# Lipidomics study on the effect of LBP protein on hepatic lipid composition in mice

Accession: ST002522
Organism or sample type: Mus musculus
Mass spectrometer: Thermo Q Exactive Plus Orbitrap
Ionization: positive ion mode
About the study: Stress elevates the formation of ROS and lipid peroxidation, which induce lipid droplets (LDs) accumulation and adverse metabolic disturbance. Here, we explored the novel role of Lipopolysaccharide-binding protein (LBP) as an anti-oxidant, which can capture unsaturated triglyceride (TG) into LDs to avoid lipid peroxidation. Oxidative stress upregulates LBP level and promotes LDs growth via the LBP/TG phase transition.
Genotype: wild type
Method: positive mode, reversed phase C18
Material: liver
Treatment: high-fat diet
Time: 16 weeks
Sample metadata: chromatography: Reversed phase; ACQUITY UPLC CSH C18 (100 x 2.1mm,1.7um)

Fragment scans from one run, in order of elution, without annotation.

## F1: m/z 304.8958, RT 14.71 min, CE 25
[80.9486,4.8]
[90.9776,100.0]
[164.9217,3.9]
[228.8402,5.4]
[236.9079,7.0]

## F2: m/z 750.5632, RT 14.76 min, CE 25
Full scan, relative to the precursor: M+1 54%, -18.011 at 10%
[88.1130,100.0]
[167.0537,3.8]
[218.1858,3.6]
[421.8063,4.8]
[491.1059,4.3]
[558.6974,4.5]
[750.5593,4.4]

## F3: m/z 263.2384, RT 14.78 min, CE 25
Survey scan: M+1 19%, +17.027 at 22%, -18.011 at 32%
[81.0708,23.4]
[95.0867,22.6]
[109.1022,23.2]
[121.1023,15.5]
[123.1176,11.8]
[133.1019,14.5]
[147.1177,14.8]
[161.1334,12.2]
[245.2277,57.8]
[263.2375,100.0]

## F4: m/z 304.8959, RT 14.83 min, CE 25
[80.9487,6.7]
[90.9776,100.0]
[111.1180,3.4]
[236.9078,8.6]

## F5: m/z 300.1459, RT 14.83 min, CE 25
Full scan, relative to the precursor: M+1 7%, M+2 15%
[81.0704,1.0]
[89.0606,1.4]
[95.0858,1.1]
[97.1026,1.1]
[133.0871,1.8]
[195.0323,0.9]
[204.9781,1.1]
[247.2375,1.1]
[250.2390,1.2]
[300.1456,100.0]

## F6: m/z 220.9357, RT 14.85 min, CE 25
[90.9776,100.0]
[95.0857,3.3]
[203.1802,4.9]
[206.1617,3.1]

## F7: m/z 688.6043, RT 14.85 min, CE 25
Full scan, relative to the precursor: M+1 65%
[89.0605,32.3]
[102.1283,61.7]
[133.0868,36.4]
[177.1129,27.3]
[192.1354,19.6]
[204.0671,24.4]
[296.9838,20.6]
[360.0303,28.7]
[361.0247,24.4]
[688.5986,100.0]

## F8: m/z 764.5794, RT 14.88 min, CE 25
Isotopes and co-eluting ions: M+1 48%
[102.1286,100.0]

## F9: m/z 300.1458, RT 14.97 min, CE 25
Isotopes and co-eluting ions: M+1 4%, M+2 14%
[81.0708,1.1]
[89.0311,1.1]
[89.0606,1.1]
[95.0863,1.9]
[109.1014,1.3]
[110.9194,1.5]
[133.0866,1.1]
[177.8788,1.3]
[204.1825,1.1]
[300.1456,100.0]

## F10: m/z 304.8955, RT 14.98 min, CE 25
[80.9486,4.5]
[90.9776,100.0]
[111.1179,4.2]
[164.9209,3.3]
[236.9077,4.7]

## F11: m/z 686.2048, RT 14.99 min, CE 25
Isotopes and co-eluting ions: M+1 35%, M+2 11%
[225.0429,31.3]
[239.0950,43.8]
[355.0702,42.8]
[357.0700,41.9]
[359.0297,87.8]
[360.0305,52.3]
[361.0273,100.0]
[383.3168,29.3]
[431.0878,89.7]
[580.5349,31.2]

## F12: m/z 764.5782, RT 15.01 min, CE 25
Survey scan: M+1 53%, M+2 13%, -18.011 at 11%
[102.1286,100.0]

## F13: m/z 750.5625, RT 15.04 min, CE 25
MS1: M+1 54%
[88.1130,100.0]
[139.8889,3.6]
[168.0182,5.4]
[506.8042,4.5]
[750.5604,8.0]

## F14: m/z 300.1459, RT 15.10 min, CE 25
[75.0344,1.6]
[81.0705,2.2]
[83.0865,1.1]
[97.1020,1.2]
[110.9305,1.2]
[192.9781,1.2]
[246.2293,1.5]
[247.1718,1.4]
[283.1780,1.6]
[300.1455,100.0]

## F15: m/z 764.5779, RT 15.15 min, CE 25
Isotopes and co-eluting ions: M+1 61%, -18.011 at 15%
[102.1286,100.0]
[229.5512,3.8]
[353.4528,3.3]

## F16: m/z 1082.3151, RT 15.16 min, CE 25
[110.2931,41.5]
[111.6934,42.3]
[198.5844,47.3]
[219.4396,44.1]
[229.2569,100.0]
[229.3060,50.0]
[315.9417,43.5]
[410.9994,43.7]

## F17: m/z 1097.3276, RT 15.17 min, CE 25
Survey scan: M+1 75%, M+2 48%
[90.9782,77.9]
[144.8754,89.0]
[194.8295,84.8]
[328.1222,83.8]
[389.0516,75.4]
[922.4686,100.0]

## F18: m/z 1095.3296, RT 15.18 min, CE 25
[78.6617,30.9]
[80.4186,32.8]
[96.4066,32.7]
[98.2594,32.8]
[101.4018,32.0]
[137.4158,28.3]
[299.4266,30.3]
[301.5393,100.0]
[349.6595,30.7]
[817.1195,30.9]

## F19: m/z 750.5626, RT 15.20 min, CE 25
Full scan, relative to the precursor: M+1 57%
[88.1130,100.0]
[451.3840,6.9]
[477.3923,5.9]
[575.5003,5.4]
[597.8547,3.3]
[750.5616,5.9]

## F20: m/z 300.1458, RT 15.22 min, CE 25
[75.0344,1.4]
[75.0384,1.1]
[81.0706,1.5]
[89.0604,1.5]
[95.0865,1.4]
[133.0872,1.3]
[213.7758,1.1]
[227.8777,1.0]
[264.2410,1.5]
[300.1457,100.0]

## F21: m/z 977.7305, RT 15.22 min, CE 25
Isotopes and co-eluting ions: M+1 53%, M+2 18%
[181.0482,58.0]
[253.0707,29.5]
[377.2699,32.6]
[449.2903,31.4]
[461.3623,92.0]
[489.3569,37.2]
[547.3635,54.2]
[603.4564,33.2]
[631.4550,100.0]
[677.4628,53.6]

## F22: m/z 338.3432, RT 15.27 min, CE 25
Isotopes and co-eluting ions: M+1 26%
[81.0706,13.4]
[82.9459,14.0]
[83.0863,19.0]
[88.1130,12.4]
[95.0864,20.6]
[97.1023,15.0]
[111.1178,13.6]
[303.3044,18.7]
[321.3161,39.7]
[338.3425,100.0]

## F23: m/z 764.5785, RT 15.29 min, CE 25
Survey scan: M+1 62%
[102.1287,100.0]

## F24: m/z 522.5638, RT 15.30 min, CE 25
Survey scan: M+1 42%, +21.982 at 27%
[130.6348,1.3]
[522.5629,100.0]

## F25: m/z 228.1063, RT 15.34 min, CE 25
[81.0706,1.7]
[90.9774,5.3]
[91.9809,3.2]
[95.0862,4.1]
[97.1020,1.7]
[109.1018,3.2]
[175.1493,3.3]
[186.0592,5.4]
[193.1601,1.9]
[228.1060,100.0]

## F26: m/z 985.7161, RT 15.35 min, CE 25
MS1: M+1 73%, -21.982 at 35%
[88.1133,1.2]
[291.2327,7.5]
[329.2479,0.9]
[331.2272,2.6]
[347.2593,3.6]
[655.4998,1.9]
[677.4794,24.5]
[677.6152,0.9]
[985.7150,100.0]

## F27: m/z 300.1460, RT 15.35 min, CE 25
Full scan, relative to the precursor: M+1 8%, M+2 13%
[75.0342,1.2]
[89.0606,1.7]
[95.0865,1.8]
[109.1019,1.0]
[111.1177,1.3]
[114.0276,1.1]
[133.0865,1.5]
[165.8661,1.0]
[282.1395,1.2]
[300.1457,100.0]

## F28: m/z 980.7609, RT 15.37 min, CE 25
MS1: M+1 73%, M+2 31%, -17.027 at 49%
[165.1283,4.4]
[235.1711,3.1]
[291.1950,3.3]
[291.2328,100.0]
[299.0632,4.1]
[347.2590,19.3]
[355.0698,3.5]
[359.0303,4.0]
[655.4969,25.0]
[963.7383,11.6]

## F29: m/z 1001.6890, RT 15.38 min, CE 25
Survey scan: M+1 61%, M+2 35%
[102.1281,6.8]
[111.0441,6.1]
[660.8463,7.0]
[1001.6926,100.0]

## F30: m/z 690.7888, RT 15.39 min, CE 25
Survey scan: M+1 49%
[76.7519,3.3]
[690.7880,100.0]

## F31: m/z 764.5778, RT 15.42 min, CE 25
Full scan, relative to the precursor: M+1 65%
[102.1286,100.0]

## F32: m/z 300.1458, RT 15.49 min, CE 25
[75.0342,1.3]
[89.0606,1.6]
[95.0862,1.3]
[98.1049,1.1]
[108.0900,1.0]
[144.8656,1.3]
[168.0130,1.3]
[230.7885,1.7]
[265.7158,1.0]
[300.1455,100.0]

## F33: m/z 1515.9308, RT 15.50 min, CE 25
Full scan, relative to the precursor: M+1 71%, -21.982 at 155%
[99.9331,6.0]
[591.1818,6.8]
[597.1976,25.1]
[599.5017,11.5]
[619.1762,11.8]
[877.4367,5.6]
[899.4247,100.0]
[1213.7008,10.3]
[1235.6724,10.4]
[1515.9272,62.4]

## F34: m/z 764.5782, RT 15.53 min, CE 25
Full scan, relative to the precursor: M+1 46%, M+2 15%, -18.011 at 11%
[95.0866,3.2]
[102.1287,100.0]
[465.4001,6.9]
[467.4119,8.4]
[491.4141,7.4]
[575.5052,7.3]
[603.5359,3.8]

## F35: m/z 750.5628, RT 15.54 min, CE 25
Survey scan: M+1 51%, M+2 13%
[88.1130,100.0]
[750.5670,4.6]

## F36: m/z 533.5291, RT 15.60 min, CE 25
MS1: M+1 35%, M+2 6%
[133.3761,1.2]
[533.5284,100.0]

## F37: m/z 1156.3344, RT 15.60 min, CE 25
[78.2970,83.4]
[104.4271,93.6]
[205.6127,97.9]
[301.5507,100.0]
[628.6179,95.0]
[942.8248,86.8]

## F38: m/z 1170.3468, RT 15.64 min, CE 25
[91.9963,82.7]
[101.1414,100.0]
[108.1867,80.0]
[116.5291,79.8]
[138.9698,81.3]
[206.9786,88.3]
[230.3937,97.3]
[235.5661,86.1]
[392.5187,83.9]
[443.5832,97.9]

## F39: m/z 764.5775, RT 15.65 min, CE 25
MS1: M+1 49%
[102.1286,100.0]
[228.8322,3.7]
[228.8552,3.1]

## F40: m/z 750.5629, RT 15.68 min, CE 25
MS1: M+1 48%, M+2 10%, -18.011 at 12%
[88.1130,100.0]
[90.9782,3.3]
[104.0470,3.3]
[110.9205,5.6]
[161.9138,3.1]
[354.2015,3.5]
[418.9087,3.2]
[450.6565,3.7]
[709.4724,3.4]
[750.5662,5.9]

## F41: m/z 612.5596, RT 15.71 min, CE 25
[239.0960,31.2]
[285.0109,20.5]
[299.0634,25.3]
[301.0604,20.1]
[313.2738,23.5]
[339.2913,19.3]
[355.0708,61.0]
[356.0714,38.3]
[357.0697,100.0]
[577.5192,37.1]

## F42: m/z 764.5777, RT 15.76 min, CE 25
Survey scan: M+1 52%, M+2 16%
[102.1286,100.0]

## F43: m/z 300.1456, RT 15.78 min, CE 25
[75.0343,1.5]
[81.0710,0.9]
[82.0211,0.9]
[89.0607,1.6]
[246.2295,1.1]
[247.1726,1.0]
[265.1824,1.0]
[283.1836,1.2]
[297.7658,1.0]
[300.1457,100.0]

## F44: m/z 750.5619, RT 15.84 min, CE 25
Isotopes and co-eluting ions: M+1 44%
[88.1130,100.0]
[110.9197,3.0]
[750.5540,4.9]

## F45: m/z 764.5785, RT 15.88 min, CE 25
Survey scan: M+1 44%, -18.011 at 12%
[102.1286,100.0]

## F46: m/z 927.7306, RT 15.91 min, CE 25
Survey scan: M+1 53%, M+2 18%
[599.5000,24.7]
[671.5247,25.5]
[769.6017,66.8]
[771.6079,60.3]
[781.6337,25.7]
[782.6334,30.1]
[785.5903,23.8]
[827.6431,100.0]
[881.7191,52.1]
[927.7420,91.4]

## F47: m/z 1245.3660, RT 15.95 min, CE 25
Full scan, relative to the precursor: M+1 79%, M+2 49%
[78.7268,44.8]
[85.8504,38.7]
[98.2453,50.4]
[132.3758,39.0]
[175.2105,42.0]
[301.5302,100.0]
[329.4138,50.9]
[429.6306,43.8]
[1078.8361,48.2]

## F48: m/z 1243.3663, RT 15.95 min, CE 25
[110.9137,100.0]
[177.1372,81.8]
[488.2258,70.3]
[541.8046,73.6]
[735.1133,72.9]

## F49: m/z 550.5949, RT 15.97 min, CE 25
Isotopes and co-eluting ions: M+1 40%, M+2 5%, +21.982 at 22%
[167.0565,0.5]
[225.0441,1.0]
[239.0962,2.2]
[295.1033,0.6]
[298.3118,0.9]
[550.5936,100.0]

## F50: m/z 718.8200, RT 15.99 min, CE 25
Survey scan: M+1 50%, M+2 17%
[79.8664,3.2]
[79.8722,0.9]
[179.6958,1.2]
[718.8192,100.0]

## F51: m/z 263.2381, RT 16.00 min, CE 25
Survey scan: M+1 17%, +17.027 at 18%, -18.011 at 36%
[81.0708,22.5]
[95.0863,24.6]
[109.1022,22.1]
[121.1016,16.4]
[133.1017,14.6]
[135.1177,12.5]
[147.1175,12.7]
[163.1484,12.9]
[245.2277,59.2]
[263.2369,100.0]

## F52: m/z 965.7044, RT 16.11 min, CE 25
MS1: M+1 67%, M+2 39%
[88.1129,100.0]
[102.1287,34.0]
[273.1202,5.7]
[426.2574,5.2]
[965.7017,50.2]

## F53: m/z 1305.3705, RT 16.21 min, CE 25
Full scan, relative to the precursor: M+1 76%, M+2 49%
[110.9132,100.0]
[134.8555,81.7]
[183.0164,81.0]
[241.7388,82.7]
[567.9303,86.4]
[656.3598,75.3]
[732.6679,96.4]
[965.6948,82.6]
[1229.1880,83.6]

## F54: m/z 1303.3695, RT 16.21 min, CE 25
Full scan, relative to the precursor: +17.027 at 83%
[78.4612,20.2]
[88.6042,16.6]
[139.3318,18.4]
[149.5766,19.3]
[301.5457,100.0]
[352.6148,18.9]
[545.4038,19.1]
[893.7531,21.6]

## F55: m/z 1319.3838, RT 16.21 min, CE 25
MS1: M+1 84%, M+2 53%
[196.7157,27.0]
[301.5528,100.0]
[580.1811,28.7]
[829.1611,30.4]

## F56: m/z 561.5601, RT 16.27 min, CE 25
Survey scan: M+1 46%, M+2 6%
[140.3834,1.2]
[561.5600,100.0]

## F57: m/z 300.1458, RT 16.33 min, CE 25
[75.0343,1.5]
[81.0706,1.4]
[89.0607,1.5]
[114.0189,0.9]
[131.9463,1.0]
[165.8804,1.0]
[246.2307,1.4]
[265.2173,1.4]
[283.1780,0.9]
[300.1454,100.0]

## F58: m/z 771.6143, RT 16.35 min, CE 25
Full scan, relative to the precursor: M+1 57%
[124.9196,1.4]
[195.1000,5.7]
[230.2334,1.5]
[297.1721,1.4]
[489.3554,5.5]
[502.7668,1.3]
[515.3723,9.4]
[577.5171,2.9]
[599.5047,3.3]
[771.6149,100.0]

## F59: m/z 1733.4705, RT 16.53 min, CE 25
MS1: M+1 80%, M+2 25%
[97.5224,3.6]
[575.5057,4.1]
[597.4877,8.0]
[621.4881,5.3]
[877.7277,100.0]
[878.7310,18.0]

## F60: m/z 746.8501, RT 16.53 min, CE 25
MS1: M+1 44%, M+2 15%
[82.9809,3.2]
[82.9869,0.7]
[746.8508,100.0]

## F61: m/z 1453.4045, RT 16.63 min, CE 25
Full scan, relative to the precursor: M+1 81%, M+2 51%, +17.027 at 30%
[76.8842,46.8]
[81.0712,46.2]
[105.8831,42.1]
[274.9709,65.5]
[573.2845,46.5]
[599.5099,52.7]
[600.5082,96.2]
[601.5207,63.8]
[602.5240,100.0]
[851.4869,45.8]

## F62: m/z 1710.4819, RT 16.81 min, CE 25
[97.7464,3.5]
[575.5054,5.6]
[597.4878,10.4]
[599.5034,4.6]
[623.5044,5.9]
[853.7282,68.4]
[854.7321,12.7]
[879.7437,100.0]
[880.7469,19.6]
[905.7598,5.1]

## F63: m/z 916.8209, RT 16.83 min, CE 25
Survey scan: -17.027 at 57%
[150.8168,34.8]
[254.9796,39.2]
[264.2729,48.2]
[303.6997,34.6]
[575.4951,46.8]
[576.5112,100.0]

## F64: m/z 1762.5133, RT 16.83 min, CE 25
[100.6368,3.6]
[597.4880,4.1]
[599.5046,3.2]
[601.5218,6.7]
[623.5042,14.3]
[625.5203,4.2]
[879.7442,77.9]
[880.7474,12.4]
[905.7595,100.0]
[906.7636,16.7]

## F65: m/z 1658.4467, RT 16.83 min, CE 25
[97.7464,3.5]
[597.4886,5.3]
[599.5040,3.1]
[623.5039,5.1]
[801.6974,20.8]
[802.7019,5.3]
[853.7298,5.2]
[879.7441,100.0]
[880.7477,28.0]

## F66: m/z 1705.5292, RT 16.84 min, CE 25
[81.0708,6.4]
[95.0865,6.2]
[263.2375,6.2]
[551.5056,27.8]
[575.5055,100.0]
[576.5092,13.6]
[577.5213,43.7]
[578.5256,6.0]
[601.5220,41.7]
[602.5262,5.5]

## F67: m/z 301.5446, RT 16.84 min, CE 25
[75.2006,69.2]
[87.6439,100.0]
[109.1020,98.8]
[162.7107,71.5]
[189.6696,76.4]

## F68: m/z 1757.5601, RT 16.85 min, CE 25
[95.0863,6.2]
[263.2374,5.8]
[301.5456,7.1]
[575.5054,38.2]
[577.5216,36.0]
[599.5046,5.9]
[601.5219,100.0]
[602.5257,8.4]
[603.5379,42.6]
[627.5387,10.8]

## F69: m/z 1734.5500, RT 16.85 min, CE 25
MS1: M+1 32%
[81.0709,13.0]
[95.0863,14.6]
[575.5063,88.2]
[576.5094,84.1]
[577.5195,100.0]
[578.5251,73.5]
[579.5283,16.7]
[601.5225,81.9]
[602.5250,86.7]
[603.5320,35.2]

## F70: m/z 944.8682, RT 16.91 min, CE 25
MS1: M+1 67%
[88.1131,100.0]
[301.5543,5.0]

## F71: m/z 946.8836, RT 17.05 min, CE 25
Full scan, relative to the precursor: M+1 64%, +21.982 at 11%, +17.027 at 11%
[88.1130,100.0]

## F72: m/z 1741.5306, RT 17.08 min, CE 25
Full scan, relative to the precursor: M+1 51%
[97.9703,3.6]
[577.5210,5.7]
[599.5039,8.4]
[603.5375,3.9]
[625.5197,7.2]
[855.7450,8.0]
[881.7592,100.0]
[882.7628,16.1]
[907.7756,17.8]
[908.7793,3.1]

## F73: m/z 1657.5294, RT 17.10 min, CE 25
[81.0708,3.3]
[83.0865,3.3]
[95.0864,4.9]
[109.1020,3.2]
[239.2379,7.0]
[551.5054,100.0]
[552.5089,15.6]
[577.5211,67.6]
[578.5247,11.6]
[579.5370,3.4]

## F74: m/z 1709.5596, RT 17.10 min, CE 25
[95.0864,6.2]
[265.2535,7.0]
[551.5055,39.3]
[552.5084,5.5]
[575.5053,4.6]
[577.5211,100.0]
[578.5245,14.8]
[603.5370,64.9]
[604.5410,9.9]
[605.5527,5.7]

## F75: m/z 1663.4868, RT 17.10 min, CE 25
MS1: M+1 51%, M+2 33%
[551.5053,8.2]
[573.4873,10.9]
[577.5215,5.7]
[599.5032,8.9]
[829.7281,57.5]
[830.7318,12.8]
[855.7433,100.0]
[856.7468,22.5]

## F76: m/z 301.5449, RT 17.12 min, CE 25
[79.7843,83.5]
[86.2461,92.6]
[98.2572,100.0]
[132.8673,94.6]

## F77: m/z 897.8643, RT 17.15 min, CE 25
[88.1130,9.7]
[551.5065,9.3]
[573.4869,12.5]
[829.7286,100.0]

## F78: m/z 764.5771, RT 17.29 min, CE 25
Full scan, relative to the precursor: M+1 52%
[102.1286,100.0]

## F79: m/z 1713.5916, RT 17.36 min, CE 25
[95.0864,4.6]
[109.1021,3.1]
[239.2381,4.1]
[551.5056,32.8]
[577.5215,40.9]
[579.5369,100.0]
[580.5405,6.7]
[605.5530,46.1]
[606.5576,3.5]

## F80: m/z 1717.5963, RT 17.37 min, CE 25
[551.5059,23.0]
[552.5091,32.1]
[577.5216,26.4]
[578.5249,37.3]
[579.5350,87.0]
[580.5400,100.0]
[581.5434,53.0]
[605.5533,28.0]
[606.5563,44.1]
[607.5602,27.7]

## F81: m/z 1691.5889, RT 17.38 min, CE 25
[95.0864,7.4]
[239.2379,7.0]
[551.5057,38.6]
[552.5089,54.1]
[553.5121,29.0]
[554.5156,6.2]
[579.5370,67.0]
[580.5402,100.0]
[581.5430,56.4]
[582.5463,13.3]

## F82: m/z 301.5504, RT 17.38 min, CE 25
[77.0427,100.0]
[103.0558,97.9]
[110.8466,90.8]

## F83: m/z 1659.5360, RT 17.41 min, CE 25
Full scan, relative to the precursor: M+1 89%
[155.8495,3.4]
[197.2030,3.2]
[329.9365,3.4]
[549.4858,3.7]
[551.5060,100.0]
[552.5059,4.6]
[577.5225,5.2]
[578.5301,3.8]
[579.5375,59.3]
[972.1826,3.4]

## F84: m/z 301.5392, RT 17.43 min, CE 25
[126.0151,100.0]
[233.1252,79.9]
[260.1826,89.3]

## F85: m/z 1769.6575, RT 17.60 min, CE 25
[95.0865,8.3]
[267.2691,5.6]
[577.5214,8.5]
[579.5370,93.7]
[580.5403,8.3]
[605.5530,98.1]
[606.5561,9.7]
[607.5682,100.0]
[608.5718,9.9]
[633.5846,16.6]

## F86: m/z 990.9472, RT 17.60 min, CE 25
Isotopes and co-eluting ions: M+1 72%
[102.1286,100.0]
[127.0734,3.7]

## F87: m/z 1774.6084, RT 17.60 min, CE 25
[101.3089,3.6]
[601.5195,5.2]
[605.5547,4.1]
[607.5680,4.8]
[627.5355,7.1]
[629.5517,6.1]
[885.7914,58.5]
[886.7948,9.1]
[911.8069,100.0]
[912.8110,15.8]

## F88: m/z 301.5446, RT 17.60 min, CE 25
[81.0709,82.3]
[202.2390,84.6]
[262.8704,100.0]

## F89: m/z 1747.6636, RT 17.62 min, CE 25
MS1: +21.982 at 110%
[579.5370,69.2]
[580.5402,100.0]
[581.5431,53.2]
[582.5466,11.4]
[607.5685,36.6]
[608.5718,56.2]
[609.5751,32.7]
[610.5783,7.9]
[883.7753,17.8]
[885.7910,11.3]

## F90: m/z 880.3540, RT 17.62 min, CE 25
[133.0010,29.0]
[396.1027,35.1]
[509.2987,28.4]
[578.5280,64.7]
[579.5398,47.3]
[580.5407,78.6]
[606.5594,100.0]

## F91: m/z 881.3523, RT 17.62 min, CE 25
[81.0709,4.7]
[83.0865,3.6]
[85.1021,4.1]
[95.0864,7.0]
[97.1021,4.0]
[109.1021,4.9]
[239.2381,3.2]
[267.2692,4.4]
[579.5369,100.0]
[607.5684,57.6]

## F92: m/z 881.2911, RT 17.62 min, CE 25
[81.0708,4.1]
[83.0865,3.3]
[85.1021,3.8]
[95.0865,6.1]
[97.1021,3.6]
[109.1021,3.9]
[239.2379,3.0]
[267.2694,4.6]
[579.5370,100.0]
[607.5687,56.9]

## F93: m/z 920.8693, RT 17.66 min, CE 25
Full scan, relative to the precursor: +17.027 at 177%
[88.1130,100.0]
[95.0865,16.1]
[577.5211,26.9]
[593.5527,20.3]
[605.5542,29.3]
[607.5687,17.3]
[619.5690,71.7]
[621.5839,55.4]
[633.5850,28.1]
[647.6006,55.8]

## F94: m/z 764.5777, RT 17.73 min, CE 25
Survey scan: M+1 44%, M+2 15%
[102.1286,100.0]

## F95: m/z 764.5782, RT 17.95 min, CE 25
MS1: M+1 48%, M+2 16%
[102.1286,100.0]

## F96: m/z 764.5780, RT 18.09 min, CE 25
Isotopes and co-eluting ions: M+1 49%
[102.1286,100.0]

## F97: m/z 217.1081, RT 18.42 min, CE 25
[80.9485,6.7]
[89.0604,8.8]
[101.0603,8.1]
[111.0448,34.6]
[129.0556,14.9]
[143.0709,20.9]
[155.0710,79.2]
[173.0817,82.1]
[199.0973,7.7]
[217.1072,100.0]

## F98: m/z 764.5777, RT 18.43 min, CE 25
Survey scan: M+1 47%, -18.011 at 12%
[102.1286,100.0]

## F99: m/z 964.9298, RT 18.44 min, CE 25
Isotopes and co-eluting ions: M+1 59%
[85.1023,4.2]
[102.1286,100.0]

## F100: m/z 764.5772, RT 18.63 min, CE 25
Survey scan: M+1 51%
[102.1286,100.0]
